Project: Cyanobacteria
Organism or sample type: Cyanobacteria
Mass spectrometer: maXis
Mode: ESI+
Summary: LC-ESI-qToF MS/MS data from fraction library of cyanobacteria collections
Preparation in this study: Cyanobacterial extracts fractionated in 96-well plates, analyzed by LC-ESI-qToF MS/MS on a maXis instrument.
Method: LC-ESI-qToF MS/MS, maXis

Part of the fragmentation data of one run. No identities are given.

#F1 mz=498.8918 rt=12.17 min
50-100%: 226.9530
15-50%: 158.9641, 495.5698, 362.9291, 496.5735
4-15%: 497.3079, 496.8269, 496.3331, 294.9381, 430.9076, 364.9320, 496.3038, 431.3639, 292.9622, 320.8796, 395.0609, 420.3851, 227.9556

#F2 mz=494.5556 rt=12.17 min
50-100%: 226.9522
15-50%: 362.9271, 158.9661, 430.9259, 270.3104, 340.3645, 427.2524, 464.5188, 131.8796, 226.2561, 242.2840, 156.9836, 288.1042, 492.3389, 294.9415, 491.4075, 216.9267, 492.5067

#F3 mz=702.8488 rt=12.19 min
50-100%: 430.9143, 226.9516
15-50%: 362.9256, 498.9026, 158.9627, 566.8875
4-15%: 294.9402, 431.9155, 376.2451, 634.8780, 347.2468, 227.9560
0-4%: 432.9213, 632.4825, 658.5372, 145.1073, 329.2352, 271.1813

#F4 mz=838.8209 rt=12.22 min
50-100%: 226.9511
15-50%: 158.9641, 430.9125, 362.9277, 702.8575, 566.8882
4-15%: 291.1906, 585.4453, 770.8541, 329.2492, 420.7924, 703.8628, 498.8922, 305.1385, 299.1327, 457.8671, 634.8876, 227.9579

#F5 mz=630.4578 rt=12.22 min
50-100%: 376.2437
15-50%: 226.9525, 362.9268, 430.9133, 158.9660, 377.2492, 194.0770, 374.2336
4-15%: 530.5178, 498.9016, 491.4418, 229.0967, 488.9257, 627.5787, 262.2199, 326.8736, 628.3884, 151.1263

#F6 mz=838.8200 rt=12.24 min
50-100%: 226.9527, 566.8878
15-50%: 702.8707, 362.9301, 430.9153, 158.9673
4-15%: 770.8628, 498.8981, 291.1886, 294.9442, 315.8857, 703.8601, 567.8852, 283.2674, 158.0982, 430.9641, 372.2734, 586.4652

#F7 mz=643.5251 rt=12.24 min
50-100%: 376.2471
15-50%: 362.2306, 377.2488
4-15%: 360.2497, 242.9280, 348.2520, 346.2276, 362.9308, 226.9512, 347.2517, 378.2564, 542.6509, 158.9678, 140.1083, 354.7954, 434.3687, 222.1826, 379.2689

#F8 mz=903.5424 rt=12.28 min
50-100%: 226.9524
15-50%: 430.9147, 770.8544, 566.8901, 702.8624, 362.9292
4-15%: 608.2655, 624.2969, 498.9062, 538.2515, 625.2752, 838.8361, 804.8585, 886.5438, 431.9216, 503.2684, 531.2453, 900.7873

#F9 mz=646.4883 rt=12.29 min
50-100%: 376.2465
15-50%: 360.2495, 377.2460, 644.5203, 158.9642
4-15%: 226.9536, 644.5893, 362.2323, 378.9004, 339.2689, 361.2516, 378.2500, 234.1801, 519.3647, 430.9093, 477.4175, 336.2512, 112.8614

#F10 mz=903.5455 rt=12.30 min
50-100%: 226.9511
15-50%: 566.8887, 634.8728, 362.9301, 702.8624, 770.8494, 607.2520
4-15%: 227.9523, 609.2510, 838.8354, 622.2652, 901.5824, 901.6679, 608.2559, 430.9080, 364.2455, 634.9501, 448.2448

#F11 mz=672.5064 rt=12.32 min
50-100%: 376.2440
15-50%: 672.5096, 430.9019, 377.2499, 158.9588, 226.9529
4-15%: 629.3722, 336.9339, 268.9653, 363.9378, 630.3615, 669.4174, 111.1153, 183.0583, 628.4917, 158.1192, 206.1174, 251.1636

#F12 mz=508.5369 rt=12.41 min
50-100%: 256.2980, 439.1494, 483.0722, 506.3249, 506.5264, 285.2962, 159.0423, 371.1584, 257.2639, 268.3140, 195.1136
15-50%: 162.9389, 234.9660, 492.5276, 302.1730, 270.3097, 505.5139, 200.8799

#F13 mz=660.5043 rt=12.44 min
50-100%: 376.2477
15-50%: 377.2511
4-15%: 226.9517
0-4%: 471.1037, 378.2533, 352.8995, 592.8183, 658.5106, 379.7406, 360.2466, 589.4707, 362.9272, 622.8655, 352.4143, 644.6406, 221.1657, 275.9583, 560.5668

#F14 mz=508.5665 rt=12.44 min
50-100%: 226.9535, 256.2637, 506.4607, 439.1498, 252.2391
15-50%: 217.1145, 270.3192, 257.2710, 296.3379, 241.0339, 285.3071, 284.3044, 451.8025, 362.9310, 506.5294, 471.1131

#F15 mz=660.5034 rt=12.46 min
50-100%: 376.2487
15-50%: 377.2506
4-15%: 378.2527
0-4%: 226.9540, 379.2600, 420.8864, 658.8223, 558.9332, 594.0683
